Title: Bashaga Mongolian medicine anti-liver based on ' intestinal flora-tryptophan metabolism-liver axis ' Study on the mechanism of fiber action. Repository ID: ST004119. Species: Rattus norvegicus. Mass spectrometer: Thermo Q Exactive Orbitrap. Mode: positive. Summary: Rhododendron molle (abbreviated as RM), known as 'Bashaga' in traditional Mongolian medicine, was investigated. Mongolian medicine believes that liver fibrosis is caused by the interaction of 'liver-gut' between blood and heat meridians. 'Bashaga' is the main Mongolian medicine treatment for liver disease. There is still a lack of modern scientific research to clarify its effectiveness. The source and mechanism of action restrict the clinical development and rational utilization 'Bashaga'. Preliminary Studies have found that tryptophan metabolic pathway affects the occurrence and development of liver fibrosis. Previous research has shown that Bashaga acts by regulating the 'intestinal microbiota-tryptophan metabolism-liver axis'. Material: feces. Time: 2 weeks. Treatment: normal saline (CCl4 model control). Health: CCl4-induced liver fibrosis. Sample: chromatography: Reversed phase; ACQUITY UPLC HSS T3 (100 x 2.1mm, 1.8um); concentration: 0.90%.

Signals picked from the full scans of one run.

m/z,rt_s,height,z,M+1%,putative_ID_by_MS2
441.3367,403,1.6e7,1,32,C29H45O3+
807.5744,403,1.3e7,1,52,
500.2598,403,1.2e7,-,-,
478.2933,403,9.1e6,1,29,
375.2896,403,8.3e6,1,26,
604.3247,403,5.0e6,1,35,
423.3260,403,4.8e6,1,34,C29H43O2+
415.2819,403,4.4e6,-,-,
215.1797,403,3.1e6,1,17,
321.2579,403,3.0e6,1,29,C24H33+
243.2110,403,2.9e6,-,-,
473.2410,403,2.9e6,-,-,
582.3429,403,2.8e6,1,42,C34H48NO7+
531.2733,403,2.8e6,-,-,
298.3107,405,2.8e6,1,17,C19H40NO+
146.0602,405,2.3e6,-,-,
355.2635,410,1.5e7,1,23,
373.2740,410,1.5e7,1,26,
520.3405,410,1.3e7,1,27,LPC 18:2; C26H50NO7P [M+H]+
427.3578,410,9.0e6,1,29,C29H47O2+
408.3112,410,5.2e6,1,28,
409.3469,410,4.5e6,1,29,C29H45O+
149.0964,412,3.9e6,-,-,
426.3581,412,2.5e6,-,-,
437.3418,414,7.3e6,1,30,C30H45O2+
455.3524,414,5.7e6,1,32,
313.2739,418,2.7e6,1,19,C19H37O3+
457.3317,420,7.5e6,1,33,
369.2427,420,3.5e6,1,26,C24H33O3+
466.3355,427,3.7e6,1,29,C27H48NO3S+
488.3174,429,3.8e6,1,34,
454.2934,431,2.4e8,1,24,LPE 16:0; C21H44NO7P [M+H]+
457.3679,431,6.3e7,1,31,C30H49O3+
439.3576,431,4.7e7,1,32,
421.3469,431,1.4e7,1,32,
476.2752,431,8.1e6,1,19,
907.5787,431,8.0e6,-,-,
436.2829,431,6.9e6,1,25,
313.2739,431,5.0e6,1,22,C19H37O3+
644.4219,431,2.6e6,1,40,
381.3155,431,2.4e6,1,30,C27H41O+
351.2534,434,3.0e6,1,21,C21H35O4+
371.2948,438,5.3e6,1,27,C25H39O2+
257.2114,438,3.1e6,-,-,
496.3403,440,3.8e7,1,28,LPC 16:0; C24H50NO7P [M+H]+
469.2932,440,4.1e6,-,-,C22H46O8P+
480.3088,440,2.7e6,-,-,LPE 18:1; C23H46NO7P [M+H]+
518.3223,440,2.4e6,1,22,LPC 16:0; C24H50NO7P [M+Na]+
658.4011,440,2.3e6,1,30,
357.2791,442,3.1e6,1,24,
329.2689,447,3.1e6,1,18,
443.1834,447,3.0e6,-,-,
110.0206,447,3.0e6,-,-,
351.2510,449,2.3e6,-,-,
279.2322,451,6.5e6,1,20,
313.2739,451,2.5e6,1,20,C19H37O3+
353.2683,453,7.6e6,1,19,
393.2614,453,4.2e6,1,24,
480.3090,455,1.1e7,1,23,LPE 18:1; C23H46NO7P [M+H]+
438.2984,460,1.0e7,1,23,
112.0184,460,5.4e6,-,-,
409.3467,464,3.1e7,1,31,C29H45O+
427.3574,464,2.9e7,1,30,C29H47O2+
205.1589,464,5.0e6,1,16,C14H21O+
193.1590,464,2.9e6,1,10,C13H21O+
522.3560,466,1.6e7,1,29,LPC 18:1; C26H52NO7P [M+H]+
425.3417,466,3.8e6,1,33,C29H45O2+
281.2477,468,2.0e7,1,19,FA 18:2; C18H32O2 [M+H]+
443.3523,468,1.2e7,1,30,C29H47O3+
235.1695,468,7.7e6,1,15,
365.2689,468,2.7e6,-,-,C22H37O4+
277.2165,471,5.8e6,-,-,C18H29O2+
249.1851,471,3.1e6,1,18,
468.3091,477,3.9e6,1,22,LPE 17:0; C22H46NO7P [M+H]+
263.2372,479,2.1e7,1,18,
299.2583,479,7.4e6,1,16,C18H35O3+
245.2266,479,5.6e6,1,17,C18H29+
355.1780,479,2.4e6,1,18,
351.2508,481,4.2e6,1,20,
295.2270,481,3.7e6,1,20,C18H31O3+
464.3140,481,3.3e6,1,24,
317.2090,481,2.6e6,1,18,
423.3624,484,3.2e6,1,33,
277.1801,488,1.3e7,1,18,
262.1440,488,5.4e6,-,-,
409.3466,488,4.9e6,1,31,C29H45O+
311.2582,488,2.8e6,1,22,
439.3573,495,5.2e6,1,32,
279.2322,501,8.6e6,1,21,C18H31O2+
297.2428,501,5.8e6,1,19,
214.2168,501,3.1e6,1,17,C13H28NO+
379.2846,505,7.3e6,1,25,C23H39O4+
149.0236,512,3.7e7,1,9,
279.1595,512,6.6e6,1,18,
205.0863,512,5.5e6,1,13,C12H13O3+
190.0502,512,3.0e6,-,-,C10H8NO3+
279.2322,514,1.1e7,1,18,
297.2427,514,6.9e6,1,18,
326.1969,514,3.2e6,1,15,
359.2947,516,1.1e7,1,25,C24H39O2+
455.3524,516,6.7e6,1,31,
441.3731,516,5.5e6,1,29,
353.2687,525,1.0e7,1,24,
482.3246,525,1.0e7,1,26,
141.9836,525,4.6e6,-,-,
283.2634,527,8.0e7,1,20,
265.2528,527,7.3e7,1,20,C18H34O2 [M+H-H2O]+
247.2423,527,1.6e7,1,19,C18H31+
398.2203,527,1.1e7,1,22,
357.2791,527,8.6e6,1,25,
396.2200,527,5.5e6,-,-,
439.2468,527,4.7e6,1,24,
457.3683,527,3.6e6,-,-,
213.1851,527,2.9e6,-,-,
439.3577,527,2.7e6,1,33,
199.1696,527,2.7e6,-,-,
185.1539,527,2.6e6,-,-,
163.1484,527,2.5e6,-,-,C12H19+
195.1747,527,2.5e6,-,-,
149.1328,527,2.4e6,-,-,
443.3527,527,2.4e6,1,29,
181.1589,527,2.4e6,-,-,
396.2048,527,2.3e6,-,-,
425.3417,529,1.4e7,1,33,
407.3312,529,4.8e6,1,40,
467.3132,529,3.6e6,1,30,
466.3058,529,2.7e6,-,-,
427.3573,531,5.1e7,1,30,
409.3467,531,4.5e7,1,28,C29H45O+
177.1640,531,8.2e6,1,14,
391.3361,531,7.1e6,1,28,
245.1901,531,2.5e6,-,-,
441.3729,534,1.4e7,1,34,
423.3624,534,1.1e7,1,33,
324.2898,536,3.2e7,1,20,C20H38NO2+
512.3798,536,2.9e6,-,-,C25H54NO9+
529.3824,536,2.3e6,2,49,
507.3695,538,2.5e6,2,45,
524.3717,540,1.0e7,1,29,LPC 18:0; C26H54NO7P [M+H]+
365.3054,540,5.8e6,1,22,C23H41O3+
485.3566,540,3.9e6,2,56,
393.2996,540,3.4e6,-,-,C24H41O4+
468.3536,540,3.4e6,1,23,
365.2691,542,3.4e6,-,-,C22H37O4+
428.1525,542,2.7e6,-,-,
430.1495,542,2.5e6,1,19,
457.3681,544,1.1e7,1,30,C30H49O3+
463.3432,544,4.5e6,2,48,
424.3274,544,3.6e6,1,20,
441.3305,546,4.9e6,2,46,
309.2426,546,3.2e6,-,-,
299.2584,549,3.4e7,1,18,
139.9881,549,1.3e7,-,-,
281.2478,549,8.3e6,-,-,C18H33O2+
253.2528,549,8.3e6,-,-,C17H33O+
263.2372,549,6.2e6,1,16,
820.5993,549,4.6e6,1,37,
396.2047,549,2.8e6,-,-,
455.3346,551,2.4e7,1,25,C24H48NaO6+
380.3009,551,2.8e6,-,-,
441.3731,553,3.9e8,1,33,
423.3624,553,2.4e8,1,32,
405.3519,553,1.4e7,1,32,
217.1953,553,9.8e6,1,19,C16H25+
203.1797,553,9.3e6,1,18,C15H23+
207.1746,553,7.4e6,-,-,
189.1640,553,7.3e6,1,10,C14H21+
221.1902,553,7.2e6,-,-,
383.3312,553,7.1e6,1,27,C27H43O+
219.1746,553,6.9e6,1,16,
233.1902,553,6.9e6,-,-,C16H25O+
466.3297,553,6.4e6,1,26,
247.2058,553,5.8e6,-,-,
776.5729,553,5.1e6,1,45,C38H82NO14+
177.1640,553,4.7e6,-,-,
201.1639,553,4.4e6,-,-,
229.1953,553,4.0e6,-,-,
195.1746,553,3.8e6,-,-,
215.1797,553,3.8e6,1,14,
365.3206,553,3.7e6,1,24,
482.3997,553,3.6e6,-,-,
411.3625,553,3.5e6,1,35,
191.1796,553,3.5e6,-,-,
175.1484,553,3.3e6,-,-,
245.1902,553,3.3e6,-,-,
205.1590,553,2.9e6,-,-,
161.1327,553,2.8e6,-,-,
149.1327,553,2.7e6,-,-,
133.1014,553,2.5e6,-,-,
193.1590,553,2.4e6,-,-,
163.1483,553,2.4e6,-,-,
315.2684,553,2.4e6,-,-,
732.5466,555,7.4e6,1,36,
688.5202,557,6.7e6,1,37,
299.2583,559,1.2e7,1,18,
317.2689,559,3.0e6,-,-,
340.2849,559,2.3e6,1,25,
644.4945,561,8.2e6,1,35,
600.4685,564,7.1e6,1,35,C30H62O10 [M+NH4]+
556.4424,566,6.3e6,1,29,
293.2477,566,6.0e6,1,20,
269.2477,566,4.1e6,1,18,
269.2841,566,3.0e6,1,18,
512.4162,568,5.1e6,1,33,
468.3899,570,3.7e6,1,27,
300.2899,572,2.8e7,1,18,
355.2843,574,6.1e7,1,21,C21H39O4+
337.2737,574,6.1e7,1,22,
263.2371,574,5.8e7,1,18,C18H31O+
245.2265,574,2.0e7,1,20,C18H29+
226.6190,574,5.5e6,-,-,
407.3159,574,5.3e6,-,-,C25H43O4+
247.1323,574,3.6e6,2,25,
570.4215,574,2.4e6,-,-,
379.3208,577,2.8e6,-,-,C24H43O3+
379.2845,577,2.5e6,1,20,
512.5043,579,4.4e6,1,34,
526.3954,579,3.4e6,-,-,C26H56NO9+
439.3573,581,7.2e7,1,33,
421.3467,581,2.2e7,1,30,
479.3136,581,3.6e6,-,-,
506.3933,583,7.9e6,1,29,
484.4112,583,4.7e6,-,-,
482.3691,583,2.6e6,1,28,
112.0184,585,9.4e6,-,-,
279.2320,585,5.4e6,1,20,C18H31O2+
313.2738,587,1.6e7,1,20,
281.2477,587,1.1e7,1,22,
438.3428,587,4.3e6,-,-,
267.2685,587,2.4e6,-,-,
309.2425,592,1.1e7,1,17,
331.2245,592,7.2e6,1,19,
277.2164,592,4.3e6,1,15,C18H29O2+
441.3736,592,3.4e6,-,-,
848.5575,592,2.4e6,2,74,
326.3054,594,2.6e7,1,22,
394.3165,594,3.5e6,1,21,C20H44NO6+
295.2634,596,3.4e7,1,20,
263.2371,596,1.9e7,1,17,
245.2265,596,5.9e6,-,-,C18H29+
314.3055,596,3.5e6,-,-,
804.5311,602,2.4e6,-,-,
375.3260,609,1.1e7,1,29,
131.1626,609,8.6e6,-,-,
393.3000,609,5.4e6,-,-,C24H41O4+
393.3366,609,5.3e6,1,23,C25H45O3+
256.2637,609,3.9e6,-,-,
481.3658,609,2.8e6,-,-,
338.3418,611,3.2e6,1,24,C22H43NO [M+H]+
448.2951,613,5.5e6,1,23,
313.2738,613,2.6e6,-,-,
426.3130,613,2.3e6,1,44,
423.3623,615,4.2e7,1,31,
567.4047,615,1.1e7,1,41,
441.3730,615,8.6e6,1,33,
181.0146,615,7.7e6,1,7,
207.0177,615,4.2e6,1,8,
405.3519,615,3.6e6,-,-,
156.9909,615,3.4e6,-,-,
409.3103,615,3.1e6,1,40,C28H41O2+
113.0171,615,2.8e6,-,-,
111.0207,617,5.0e7,-,-,
131.5337,617,1.1e7,-,-,
311.2581,617,5.2e6,1,23,C19H35O3+
111.5223,617,5.1e6,-,-,
132.5315,617,4.1e6,-,-,
333.2401,617,3.2e6,1,20,
305.2476,617,2.8e6,-,-,
112.0184,620,1.9e7,-,-,
139.9881,622,3.5e7,-,-,
141.9836,624,1.3e7,-,-,
154.9904,624,1.0e7,1,5,
113.9641,624,2.3e6,-,-,
411.3623,626,6.0e6,1,32,C29H47O+
357.3000,630,1.0e7,1,25,C21H41O4+
339.2895,630,9.1e6,1,24,
337.1673,630,7.0e6,1,19,
184.9858,630,6.2e6,1,7,
521.3852,630,2.7e6,2,48,
311.2582,632,7.8e6,1,20,C19H35O3+
182.9854,632,4.6e6,1,5,
499.3716,632,4.5e6,2,50,
279.2321,632,3.7e6,1,18,C18H31O2+
110.0205,635,2.4e7,-,-,
499.3402,635,8.7e6,1,37,
477.3589,635,5.9e6,2,52,
501.2981,635,4.6e6,-,-,
459.3471,635,3.6e6,1,36,C29H47O4+
497.3608,635,3.5e6,1,41,
479.8362,635,2.8e6,2,47,
621.4701,637,3.4e6,-,-,
270.2793,637,3.3e6,-,-,
455.3457,639,5.2e6,2,55,
457.8232,639,4.9e6,2,41,
892.6565,639,2.7e6,-,-,
848.6304,641,7.0e6,1,44,C42H90NO15+
435.8103,641,2.3e6,2,46,
442.1681,641,2.3e6,1,23,
297.2790,643,1.7e8,1,21,
265.2528,643,3.7e7,1,19,C18H34O2 [M+H-H2O]+
336.2898,643,1.6e7,1,27,C21H38NO2+
247.2422,643,1.2e7,1,20,C18H31+
804.6041,643,7.2e6,1,44,
283.2633,643,3.4e6,-,-,
315.2896,643,2.8e6,-,-,C19H39O3+
809.5582,643,2.4e6,1,52,
760.5780,647,7.7e6,1,46,
716.5519,650,9.7e6,1,41,
591.4600,650,6.4e6,1,31,
146.1177,650,5.2e6,-,-,C7H16NO2+
569.4781,650,5.2e6,-,-,
562.3880,650,2.9e6,2,65,
672.5259,652,1.3e7,1,38,
540.3750,652,4.4e6,2,56,
520.8397,652,3.4e6,-,-,
677.4811,652,3.4e6,1,33,
542.8525,652,3.1e6,2,58,
628.4997,654,1.2e7,1,36,
273.2579,654,5.5e6,-,-,C20H33+
205.0173,654,2.9e6,-,-,
633.4547,654,2.6e6,1,35,
169.9775,654,2.5e6,-,-,
584.4736,656,1.1e7,1,32,
313.2738,656,9.2e6,-,-,
335.2559,656,7.2e6,-,-,
619.4215,656,4.7e6,2,75,
299.2584,656,3.9e6,-,-,
589.4286,656,3.4e6,1,33,
641.4355,656,3.4e6,2,65,
621.8991,656,3.2e6,2,55,
930.6367,656,3.1e6,-,-,
540.4475,658,5.1e6,1,39,C28H62NO8+
597.4087,658,4.7e6,2,64,
886.6102,658,2.4e6,-,-,
411.3623,660,1.2e8,1,29,C29H47O+
393.3517,660,2.7e7,1,30,
328.3211,660,1.5e7,-,-,
575.3953,660,7.1e6,2,63,
217.1953,660,6.6e6,-,-,C16H25+
577.8733,660,6.2e6,2,60,
189.1640,660,6.0e6,1,19,C14H21+
496.4212,660,4.7e6,1,24,
599.8860,660,4.2e6,2,71,
177.1640,660,3.4e6,-,-,
203.1797,660,3.2e6,-,-,
193.1590,660,3.0e6,-,-,
501.3763,660,2.8e6,-,-,
842.5832,660,2.6e6,1,43,
847.5386,660,2.4e6,-,-,
481.3659,660,2.4e6,-,-,
580.3503,660,2.3e6,2,79,
553.3824,662,9.0e6,2,62,
555.8600,662,7.1e6,2,57,
558.3375,662,3.1e6,2,52,
531.3695,664,7.5e6,2,59,
533.8471,664,6.9e6,2,67,
536.3250,664,2.6e6,2,61,
511.8341,666,6.4e6,2,48,
509.3566,666,4.4e6,2,47,
308.2949,666,3.6e6,-,-,
397.3834,666,3.0e6,1,35,
514.3117,666,2.7e6,2,48,
485.3605,669,9.1e6,1,32,
956.6520,669,7.0e6,1,51,
961.6075,669,4.4e6,1,53,
868.5992,671,8.3e6,1,48,
912.6257,671,8.1e6,1,54,
917.5811,671,6.0e6,1,54,
873.5545,671,5.6e6,1,51,
824.5730,673,7.5e6,1,47,
533.3850,673,4.7e6,2,58,
511.3724,673,4.5e6,2,52,
829.5282,673,4.5e6,1,58,
535.8628,673,2.5e6,-,-,
785.5016,675,5.2e6,1,48,
780.5464,675,5.0e6,1,42,
741.4758,675,3.3e6,1,45,
491.8365,675,3.2e6,-,-,
960.6830,675,2.8e6,1,66,
736.5205,675,2.7e6,1,36,
714.5360,675,2.5e6,-,-,
427.3573,677,1.9e7,1,31,C29H47O2+
409.3467,677,1.8e7,1,32,C29H45O+
406.3294,679,9.8e6,1,25,
872.6305,679,6.0e6,1,50,
338.3419,679,5.7e6,1,21,C22H44NO+
916.6570,679,4.3e6,1,51,
445.3680,679,3.5e6,1,32,C29H49O3+
828.6043,681,5.8e6,1,53,
615.4597,681,2.4e6,1,43,
784.5779,683,6.5e6,1,49,
136.0217,683,2.5e6,-,-,C7H6NS+
740.5517,686,6.4e6,1,40,
745.5069,686,2.3e6,1,34,
696.5254,688,4.3e6,1,45,
141.9836,690,4.5e6,-,-,
652.4993,690,3.8e6,1,37,
293.2477,692,4.4e6,-,-,C19H33O2+
608.4732,692,3.2e6,1,37,
481.3504,694,6.0e6,1,30,
